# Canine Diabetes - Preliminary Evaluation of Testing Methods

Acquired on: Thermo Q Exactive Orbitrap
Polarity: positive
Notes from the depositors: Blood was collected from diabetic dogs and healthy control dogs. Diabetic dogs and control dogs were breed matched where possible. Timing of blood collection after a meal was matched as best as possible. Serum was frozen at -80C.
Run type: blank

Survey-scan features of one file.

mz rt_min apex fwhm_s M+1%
92.0063 14.48 1.3e5 7 -
94.0451 14.48 3.1e5 16 -
614.4827 14.48 1.3e5 5 40
102.0658 14.48 9.2e4 3 -
82.0221 14.48 7.3e4 6 -
114.5173 14.48 6.9e4 4 -
375.2496 14.49 3.4e5 4 27
370.2943 14.49 3.0e5 4 27
227.1272 14.49 1.1e5 4 -
91.0274 14.49 7.3e4 3 -
512.4149 14.50 7.3e4 2 -
310.3096 14.51 1.6e5 2 34
328.3200 14.51 1.6e5 2 27
273.1840 14.51 1.2e5 2 -
350.3024 14.51 8.0e4 1 -
202.5088 14.51 7.6e4 4 -
397.2939 14.51 7.0e4 3 -
271.2261 14.52 7.5e4 3 -
262.1431 14.52 4.4e5 2 17
319.2833 14.52 7.5e4 2 -
114.5178 14.52 6.8e4 2 -
93.5029 14.52 9.9e4 1 -
341.2654 14.52 9.7e4 3 -
92.5032 14.53 3.1e5 17 -
421.3511 14.54 1.0e5 7 -
114.5177 14.54 8.3e4 2 -
336.3096 14.54 7.3e4 4 -
570.4565 14.54 1.7e5 5 33
164.0783 14.54 8.0e4 3 -
121.0152 14.55 8.3e4 12 -
183.1741 14.55 6.5e4 9 -
92.0062 14.56 1.3e5 1 -
221.1530 14.56 1.4e5 3 -
89.0081 14.57 5.5e5 2 -
468.3887 14.57 1.4e5 2 35
353.2187 14.57 6.8e4 3 -
283.2625 14.58 4.5e5 2 24
114.5176 14.58 8.5e4 5 -
183.1012 14.58 8.4e4 5 -
343.1531 14.59 4.4e5 6 -
339.1568 14.59 8.2e4 2 -
376.2530 14.59 6.8e4 2 -
360.1797 14.59 2.8e5 3 24
70.9910 14.59 1.9e5 2 -
344.1565 14.60 1.2e5 2 -
95.0604 14.60 8.8e4 24 -
91.0084 14.60 3.8e5 6 -
526.4305 14.61 2.7e5 6 31
111.1423 14.61 7.7e4 1 -
403.2470 14.61 1.9e5 8 35
70.9909 14.61 1.6e5 1 -
92.5031 14.62 3.0e5 4 -
177.1130 14.62 1.0e5 28 -
101.0115 14.62 6.5e4 4 -
239.2000 14.63 8.1e4 11 -
70.9910 14.63 1.7e5 2 -
429.3180 14.64 1.4e5 2 24
424.3624 14.65 2.9e5 2 24
443.2395 14.65 1.5e5 8 -
92.0059 14.65 1.1e5 2 -
98.9609 14.65 6.7e4 8 -
110.9896 14.66 3.0e5 7 -
82.0221 14.66 7.0e4 2 -
117.0278 14.66 6.7e4 1 -
70.9910 14.66 1.7e5 4 -
91.0083 14.68 3.3e5 2 -
114.5175 14.68 9.6e4 3 -
88.5089 14.68 8.9e4 15 -
223.0959 14.68 8.1e4 8 -
299.2573 14.68 1.5e5 9 -
207.0172 14.68 1.1e5 42 -
482.4043 14.69 4.8e5 5 28
487.3597 14.69 1.5e5 4 -
465.3775 14.69 6.9e4 6 -
212.0524 14.69 1.2e5 3 -
92.0062 14.69 1.1e5 3 -
197.1895 14.69 7.4e4 3 -
614.4822 14.69 7.1e4 4 26
91.0084 14.70 3.4e5 11 -
335.1245 14.70 1.1e5 2 -
297.2396 14.71 2.6e5 3 18
150.0264 14.71 2.0e5 2 -
275.2572 14.71 2.0e5 3 23
206.0888 14.71 1.8e5 2 -
92.0063 14.71 1.0e5 2 -
91.0540 14.71 9.0e4 2 -
209.0689 14.71 4.3e5 2 29
230.5795 14.71 2.8e5 2 28
210.0664 14.71 2.0e5 2 22
208.0688 14.71 1.8e5 2 26
220.5960 14.71 9.4e4 3 -
114.5179 14.71 9.0e4 2 -
207.5704 14.71 8.7e4 3 -
200.0827 14.71 7.0e4 1 -
89.0081 14.72 5.2e5 2 -
301.1401 14.72 4.0e5 3 15
190.0494 14.72 1.5e5 3 -
201.5511 14.72 8.8e4 2 -
363.3091 14.73 1.6e5 3 30
84.0575 14.73 1.2e5 94 -
